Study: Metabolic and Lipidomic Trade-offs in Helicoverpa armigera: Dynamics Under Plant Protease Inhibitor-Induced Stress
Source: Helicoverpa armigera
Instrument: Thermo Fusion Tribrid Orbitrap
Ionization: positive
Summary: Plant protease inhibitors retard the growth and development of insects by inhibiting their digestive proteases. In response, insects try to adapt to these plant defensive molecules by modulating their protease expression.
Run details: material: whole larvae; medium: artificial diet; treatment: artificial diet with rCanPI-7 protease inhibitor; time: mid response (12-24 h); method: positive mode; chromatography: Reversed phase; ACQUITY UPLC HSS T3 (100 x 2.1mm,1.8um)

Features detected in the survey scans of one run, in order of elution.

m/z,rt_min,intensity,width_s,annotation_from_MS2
428.371,5.01,8.4e6,19,
427.300,5.04,4.3e6,13,
664.381,5.04,2.1e6,15,
518.358,5.11,1.6e6,13,
524.368,5.20,1.2e7,15,C26H55NO7P+
546.350,5.20,3.0e6,11,C26H54NNaO7P+
601.368,5.23,1.8e6,13,
930.630,5.26,1.9e6,15,
886.604,5.29,2.3e6,15,
563.346,5.35,3.3e6,13,
842.579,5.39,2.1e6,13,
798.553,5.42,1.8e6,13,
428.407,5.52,5.1e6,13,
353.264,5.61,2.4e6,13,
532.396,5.73,5.7e6,13,C32H54NO5+
437.339,5.73,4.3e6,13,
455.349,5.73,3.8e6,13,
537.352,5.83,4.4e6,17,
640.475,5.83,2.4e6,34,
523.373,5.89,2.3e7,11,
379.279,5.89,1.8e6,13,
545.428,5.89,1.6e6,11,
423.360,5.92,2.1e7,15,
441.370,5.92,6.8e6,15,C30H49O2+
405.349,5.92,4.5e6,15,
518.417,5.92,2.2e6,15,C32H56NO4+
501.391,5.92,1.6e6,13,C32H53O4+
544.360,5.99,5.2e6,22,
624.480,5.99,1.7e6,35,
527.334,6.02,3.4e6,19,
565.361,6.60,2.0e6,13,
455.332,6.84,4.5e6,11,
456.402,6.84,2.3e6,17,C27H54NO4+
814.555,6.84,2.1e6,15,
894.567,7.03,3.7e6,13,
899.523,7.03,2.6e6,13,
816.570,7.12,3.5e6,28,
527.334,7.12,2.3e6,34,
838.552,7.12,1.8e6,17,
439.315,7.16,4.4e6,14,C27H44NaO3+
434.360,7.19,1.5e7,13,C27H48NO3+
357.313,7.19,7.2e6,13,C25H41O+
456.438,7.22,1.6e7,15,
339.302,7.22,2.3e6,13,
381.295,7.32,3.7e6,15,
648.386,7.35,1.4e7,13,
703.522,7.47,1.8e6,13,
818.586,7.66,1.6e6,33,
391.282,7.75,1.7e6,15,
1056.734,7.87,1.5e6,15,
798.560,7.97,3.3e6,24,C44H81NO9P+
796.544,7.97,3.0e6,24,C44H78NO9P [M+H]+
1012.708,7.97,1.9e6,15,
968.682,8.09,1.7e6,13,
484.470,8.40,8.0e7,19,C30H62NO3+
615.456,8.46,4.5e6,11,C36H64NaO6+
705.537,8.46,2.3e6,15,
575.464,8.46,1.5e6,11,
610.501,8.49,3.5e6,13,
632.391,8.49,3.4e6,13,
617.472,8.49,2.1e6,9,
615.364,8.49,2.0e6,15,
666.527,8.49,1.7e6,13,
668.542,8.52,2.4e6,21,
675.672,8.58,1.4e7,11,C44H87N2O2+
338.339,8.58,1.0e7,15,C22H44NO+
360.321,8.58,1.9e6,9,
934.635,8.62,3.5e7,9,
939.590,8.62,6.8e6,11,
431.176,8.71,2.3e7,13,
673.498,8.71,3.7e6,21,
800.576,8.71,2.6e6,32,
798.560,8.77,4.6e6,23,C44H81NO9P+
482.360,8.90,1.5e6,15,
381.370,8.93,2.9e6,13,
687.527,8.96,1.0e7,13,
709.508,8.96,1.5e6,15,
556.527,9.03,1.6e6,15,C34H70NO4+
612.516,9.06,2.5e6,25,
617.472,9.18,1.5e6,28,C36H66NaO6+
736.487,9.21,1.7e6,13,PE 36:6; C41H70NO8P [M+H]+
778.534,9.25,1.1e7,15,C44H76NO8P [M+H]+
502.422,9.25,1.1e7,13,C32H56NO3+
507.378,9.25,3.2e6,13,
675.513,9.37,4.3e6,25,
556.527,9.37,3.8e6,15,
800.575,9.40,6.0e6,21,
559.469,9.44,2.4e6,34,
655.487,9.44,1.5e6,17,
774.560,9.44,1.5e6,23,
599.461,9.47,2.6e6,30,
673.524,9.50,5.3e6,17,C37H73N2O6P [M+H]+
577.479,9.50,1.6e6,27,
728.518,9.59,3.6e6,17,C40H75NO8P+
653.471,9.63,2.0e6,19,
663.527,9.66,5.5e6,15,C39H71N2O6+
512.501,9.69,2.7e8,13,C32H66NO3+
689.542,9.69,9.7e6,17,
754.534,9.78,2.1e7,15,
804.549,9.78,8.8e6,11,
485.287,9.78,2.9e6,8,C29H41O6+
711.524,9.78,2.5e6,15,C41H72N2NaO6+
502.313,9.78,2.0e6,9,
776.516,9.78,2.0e6,11,
431.349,9.81,8.7e6,11,
760.484,9.81,4.3e6,11,C41H72NNaO8P+
597.445,9.81,3.2e6,13,
738.503,9.85,7.3e7,13,C41H73NO8P+
575.463,9.85,7.5e6,15,
633.493,9.85,3.2e6,15,
780.550,9.88,4.9e8,13,
802.531,9.88,3.2e7,13,C44H78NO8P [M+Na]+
592.490,9.88,1.0e7,22,
803.032,9.88,1.8e6,13,
781.509,9.88,1.8e6,13,
852.555,9.91,2.6e6,13,PI 34:2; C43H79O13P [M+NH4]+
780.516,9.91,2.1e6,13,
675.540,9.94,4.1e7,13,C37H75N2O6P [M+H]+
697.522,9.94,2.9e6,13,C37H75N2NaO6P+
870.518,9.94,2.3e6,16,
665.543,9.94,1.6e6,25,C39H73N2O6+
595.509,9.97,2.7e6,15,
409.401,9.97,2.0e6,17,C27H53O2+
471.380,10.06,4.8e6,13,C31H51O3+
535.469,10.06,2.2e6,27,C34H63O4+
764.539,10.12,4.6e6,16,PG 34:2; C40H75O10P [M+NH4]+
688.487,10.12,2.0e6,18,
687.539,10.12,1.9e6,19,C38H75N2O6P [M+H]+
553.479,10.12,1.7e6,16,
704.518,10.12,1.5e6,19,C38H75NO8P+
650.532,10.15,9.8e6,16,C39H68O6 [M+NH4]+
717.550,10.15,6.1e6,16,
561.484,10.15,5.7e6,25,C36H65O4+
601.477,10.15,5.0e6,18,
878.570,10.15,3.3e6,23,PI 36:3; C45H81O13P [M+NH4]+
691.558,10.15,1.6e6,21,
768.549,10.18,7.2e6,19,
655.487,10.18,5.3e6,16,
596.522,10.18,5.2e6,17,C36H70NO5+
579.495,10.18,5.1e6,16,C36H67O5+
786.523,10.18,2.0e6,19,C42H76NO10P [M+H]+
742.534,10.22,7.4e6,14,C41H76NO8P [M+H]+
730.534,10.29,5.7e7,14,C40H77NO8P+
752.516,10.29,4.9e6,10,C40H76NO8P [M+Na]+
778.531,10.32,4.6e6,9,
568.490,10.35,4.4e6,19,
677.556,10.35,2.6e6,11,
802.591,10.35,1.8e6,26,
740.518,10.38,3.3e8,12,PE 36:4; C41H74NO8P [M+H]+
756.549,10.38,1.3e8,24,
714.503,10.38,9.7e7,11,PE 34:3; C39H72NO8P [M+H]+
762.500,10.38,8.0e6,7,C41H74NO8P [M+Na]+
806.565,10.38,4.9e6,7,C46H81NO8P+
551.464,10.38,4.2e6,19,
659.508,10.38,3.3e6,11,
736.484,10.38,2.5e6,9,C39H72NO8P [M+Na]+
295.225,10.38,2.2e6,14,C18H31O3+
782.620,10.44,3.3e6,29,
689.555,10.47,5.2e6,17,
789.100,10.47,1.5e6,15,
782.565,10.49,1.7e9,28,
783.525,10.49,7.6e6,19,
783.551,10.49,6.2e6,17,
782.609,10.52,9.0e6,29,
719.566,10.52,4.0e6,19,C39H79N2O7P [M+H]+
782.500,10.52,2.9e6,19,
701.555,10.55,2.9e7,21,C39H77N2O6P [M+H]+
702.503,10.55,1.7e6,19,C38H73NO8P+
776.113,10.58,1.7e6,17,
570.506,10.58,1.6e6,24,C34H68NO5+
782.487,10.58,1.5e6,26,
596.521,10.61,5.4e6,21,C36H70NO5+
793.553,10.61,2.4e6,26,
1184.334,10.61,2.1e6,17,
796.587,10.69,2.0e6,14,
863.560,10.69,1.6e6,17,
766.553,10.69,1.5e6,17,C40H77O10P [M+NH4]+
880.585,10.72,6.3e6,19,C45H83O13P [M+NH4]+
744.549,10.75,3.9e7,17,C41H78NO8P [M+H]+
1194.811,10.75,1.8e7,14,
661.524,10.75,1.7e7,14,C36H74N2O6P+
626.531,10.75,3.1e6,16,C37H72NO6+
783.610,10.75,2.7e6,12,
731.567,10.75,1.8e6,22,
652.547,10.78,8.1e6,16,
728.519,10.78,3.8e6,12,
690.503,10.78,2.3e6,14,
805.049,10.78,1.8e6,19,
510.485,10.78,1.7e6,14,
657.502,10.78,1.7e6,12,
540.532,10.81,1.2e8,12,C34H70NO3+
804.546,10.81,5.3e7,12,
532.433,10.81,8.6e6,19,C33H58NO4+
594.505,10.81,7.4e6,38,C36H68NO5+
486.391,10.81,4.1e6,16,C31H52NO3+
778.531,10.81,3.0e6,12,
766.531,10.81,2.3e6,9,C41H78NNaO8P+
563.500,10.81,1.8e6,12,
820.521,10.81,1.6e6,14,
770.565,10.84,2.7e7,12,C43H81NO8P+
808.580,10.84,5.7e6,14,
577.479,10.84,3.5e6,14,
724.524,10.84,2.9e6,14,C41H74NO7P [M+H]+
599.461,10.84,2.2e6,9,
792.545,10.84,1.8e6,9,C43H80NO8P [M+Na]+
534.484,10.84,1.8e6,14,
792.569,10.84,1.5e6,9,
788.538,10.87,4.6e6,12,C42H79NO10P+
716.518,10.90,2.4e8,12,PE 34:2; C39H74NO8P [M+H]+
738.500,10.90,7.6e6,9,C39H74NO8P [M+Na]+
706.534,10.90,2.4e6,12,PC 30:0; C38H76NO8P [M+H]+
566.547,10.90,1.8e6,14,
725.552,10.93,3.0e6,10,
575.500,10.93,1.7e6,10,
703.571,10.96,1.6e8,10,
724.568,10.96,2.7e6,14,
742.535,10.98,2.5e8,12,PE 36:3; C41H76NO8P [M+H]+
764.517,10.98,5.5e6,14,C41H76NO8P [M+Na]+
733.582,10.98,3.0e6,15,
732.550,11.01,3.1e7,10,
745.583,11.04,1.2e7,15,
715.573,11.04,4.0e6,14,SM 35:2;O2; C40H79N2O6P [M+H]+
742.574,11.04,1.5e6,9,
780.552,11.07,1.2e7,29,
758.609,11.07,5.0e6,10,
758.520,11.07,3.0e6,10,
758.570,11.10,9.4e8,17,C42H81NO8P+
759.532,11.10,2.9e6,14,
279.231,11.10,2.1e6,17,
632.525,11.13,3.5e6,12,DG 36:5; C39H66O5 [M+NH4]+
654.567,11.13,1.6e6,10,
518.493,11.16,2.3e6,15,C34H64NO2+
769.559,11.16,1.6e6,17,
784.586,11.18,1.1e9,26,
785.631,11.18,1.9e6,29,
768.554,11.18,1.5e6,20,
687.544,11.21,1.8e6,15,
784.641,11.21,1.8e6,27,
784.531,11.24,2.5e6,26,
730.538,11.30,7.9e6,15,C40H77NO8P+
705.592,11.30,3.5e6,17,SM 34:0;O2; C39H81N2O6P [M+H]+
795.576,11.33,1.5e6,19,
806.567,11.35,1.9e7,26,
811.605,11.35,9.0e6,19,
471.383,11.38,1.5e6,22,
810.601,11.44,1.8e7,19,C46H84NO8P [M+H]+
747.573,11.44,5.3e6,14,
582.509,11.44,4.2e6,14,
488.410,11.44,3.9e6,24,
784.629,11.44,3.4e6,9,
812.608,11.44,2.7e6,17,
729.562,11.44,1.6e6,9,
718.539,11.47,6.5e7,12,C39H77NO8P+
747.601,11.47,2.1e7,12,
726.544,11.50,2.5e7,10,C41H77NO7P+
717.591,11.50,1.4e7,15,SM 35:1;O2; C40H81N2O6P [M+H]+
729.591,11.52,9.1e7,10,C41H82N2O6P+
689.560,11.52,1.2e7,10,
538.520,11.52,9.6e6,12,
608.525,11.52,6.1e6,17,
562.520,11.52,6.0e6,12,
520.509,11.52,5.2e6,12,
752.559,11.52,4.3e6,10,
728.604,11.52,2.7e6,10,
759.603,11.52,2.5e6,17,
751.573,11.52,2.0e6,12,C41H81N2NaO6P+
759.599,11.55,3.1e6,13,
744.554,11.58,1.6e8,17,
772.586,11.58,4.8e7,20,C43H82NO8P [M+H]+
617.514,11.58,3.5e6,12,
634.541,11.61,1.1e8,12,
770.570,11.61,6.7e6,19,C43H81NO8P+
752.603,11.61,1.7e6,15,
490.447,11.64,6.8e6,7,
473.419,11.64,4.0e6,12,
490.399,11.64,3.2e6,12,
490.426,11.66,1.3e9,13,C31H56NO3+
473.399,11.66,5.8e8,13,C31H53O3+
518.457,11.66,6.6e6,13,
639.496,11.66,6.1e6,14,
766.536,11.66,4.4e6,20,
517.436,11.66,3.1e6,12,
207.102,11.66,2.8e6,12,
962.817,11.69,2.1e8,10,C62H108NO6+
568.567,11.69,1.2e8,10,C36H74NO3+
279.232,11.69,4.6e6,19,C18H31O2+
540.535,11.69,3.2e6,13,
798.601,11.69,2.6e6,22,C45H85NO8P+
495.380,11.69,2.6e6,10,
491.407,11.69,2.6e6,12,
511.355,11.69,2.1e6,10,C31H52KO3+
516.441,11.69,1.7e6,12,
490.409,11.72,6.1e6,13,
749.618,11.75,2.8e6,14,
537.536,11.75,1.9e6,8,
768.576,11.75,1.8e6,10,
782.569,11.78,1.3e7,17,C42H82NNaO8P+
734.570,11.78,9.9e6,13,
594.582,11.78,7.6e6,8,C38H76NO3+
760.544,11.78,1.8e6,15,
760.586,11.81,3.3e8,17,C42H82NO8P [M+H]+
663.454,11.83,1.1e8,13,
680.481,11.83,8.2e7,13,
1152.872,11.83,4.0e7,8,
564.535,11.83,1.8e6,13,
773.617,11.86,9.1e6,20,
546.525,11.86,5.0e6,13,
753.589,11.86,4.3e6,17,C41H83N2NaO6P+
582.546,11.86,2.0e6,15,
685.436,11.86,1.8e6,13,
731.607,11.89,2.1e8,18,C41H84N2O6P+
761.611,11.89,2.5e6,7,
728.559,11.95,5.9e7,13,C41H79NO7P+
743.607,11.95,3.9e6,17,SM 37:2;O2; C42H83N2O6P [M+H]+
809.586,11.98,6.8e6,34,
786.558,11.98,4.9e6,22,
761.619,11.98,2.8e6,15,
750.541,11.98,2.1e6,15,
786.601,12.03,8.0e8,22,C44H85NO8P+
812.617,12.03,2.9e7,22,C46H87NO8P+
575.504,12.03,1.7e6,17,C37H68O5 [M+H-H2O]+
610.541,12.06,5.9e7,13,
746.570,12.06,2.8e7,15,
730.575,12.06,2.5e7,15,C41H81NO7P+
786.568,12.06,4.0e6,24,
786.645,12.06,3.8e6,20,
615.496,12.06,3.1e6,17,
650.536,12.06,1.8e6,12,C39H68O6 [M+NH4]+
313.274,12.06,1.8e6,10,
636.556,12.09,1.5e8,14,DG 36:3; C39H70O5 [M+NH4]+
808.583,12.09,1.3e7,33,
601.519,12.09,3.6e6,14,
619.530,12.09,3.5e6,15,
584.562,12.09,2.7e6,14,
786.546,12.09,1.8e6,20,
337.274,12.12,2.4e6,14,C21H37O3+
600.520,12.12,2.0e6,12,
754.575,12.14,7.2e6,15,C43H81NO7P+
641.512,12.14,6.4e6,26,C39H70O5 [M+Na]+
590.551,12.14,4.0e6,14,
780.652,12.14,2.2e6,10,
339.289,12.14,1.8e6,14,
566.551,12.17,2.1e7,12,C36H72NO3+
548.540,12.17,8.5e6,12,
763.633,12.17,1.8e6,14,
734.626,12.20,7.3e6,15,
588.533,12.20,1.6e6,17,
742.575,12.23,3.2e6,14,C42H81NO7P+
810.588,12.23,1.6e6,31,
774.602,12.34,2.4e7,18,
624.557,12.34,2.4e6,14,DG 35:2; C38H70O5 [M+NH4]+
745.622,12.37,2.4e7,18,SM 37:1;O2; C42H85N2O6P [M+H]+
775.633,12.37,1.6e7,18,
568.567,12.37,5.2e6,15,
565.567,12.37,2.0e6,15,
788.634,12.37,1.8e6,13,
744.592,12.37,1.6e6,13,
652.551,12.40,1.2e7,13,C39H74NO6+
1160.004,12.40,2.6e6,8,
293.247,12.40,1.9e6,17,C19H33O2+
592.567,12.40,1.8e6,15,
604.567,12.40,1.5e6,15,
591.496,12.43,3.0e6,13,
610.577,12.43,2.7e6,17,C38H76NO4+
551.504,12.43,2.1e6,13,
1186.019,12.47,3.8e6,11,
586.541,12.47,3.3e6,15,DG 32:0; C35H68O5 [M+NH4]+
678.567,12.47,2.5e6,13,C41H72O6 [M+NH4]+
574.556,12.47,2.4e6,15,C38H72NO2+
580.567,12.47,2.3e6,13,
596.598,12.50,4.9e7,11,C38H78NO3+
757.622,12.50,1.6e7,22,SM 38:2;O2; C43H85N2O6P [M+H]+
617.512,12.50,7.5e6,13,C37H70NaO5+
732.591,12.50,5.0e6,13,C41H83NO7P+
577.519,12.50,2.5e6,11,C37H69O4+
756.591,12.53,3.9e7,15,C43H83NO7P+
612.557,12.53,3.8e7,13,DG 34:1; C37H70O5 [M+NH4]+
800.617,12.53,1.6e7,18,C45H86NO8P [M+H]+
339.289,12.53,4.0e6,11,C21H39O3+
770.607,12.53,2.9e6,18,
778.573,12.53,2.2e6,15,
621.546,12.53,2.1e6,11,
595.530,12.53,1.7e6,11,
313.274,12.53,1.7e6,13,
638.572,12.56,9.1e7,11,DG 36:2; C39H72O5 [M+NH4]+
643.528,12.56,9.1e6,15,
622.614,12.56,5.6e6,15,C40H80NO3+
928.761,12.56,5.5e6,17,
777.650,12.56,3.4e6,15,
603.535,12.56,3.3e6,11,C39H71O4+
782.668,12.56,2.2e6,13,
664.588,12.59,3.9e6,13,DG 38:3; C41H74O5 [M+NH4]+
789.644,12.59,1.9e6,16,
758.607,12.62,2.0e7,14,
628.552,12.62,3.5e6,16,TG 34:0; C37H70O6 [M+NH4]+
747.639,12.62,2.7e6,14,SM 37:0;O2; C42H87N2O6P [M+H]+
612.593,12.62,2.4e6,13,C38H78NO4+
618.583,12.65,2.4e6,11,
594.583,12.71,4.6e6,14,
790.650,12.74,1.7e6,18,
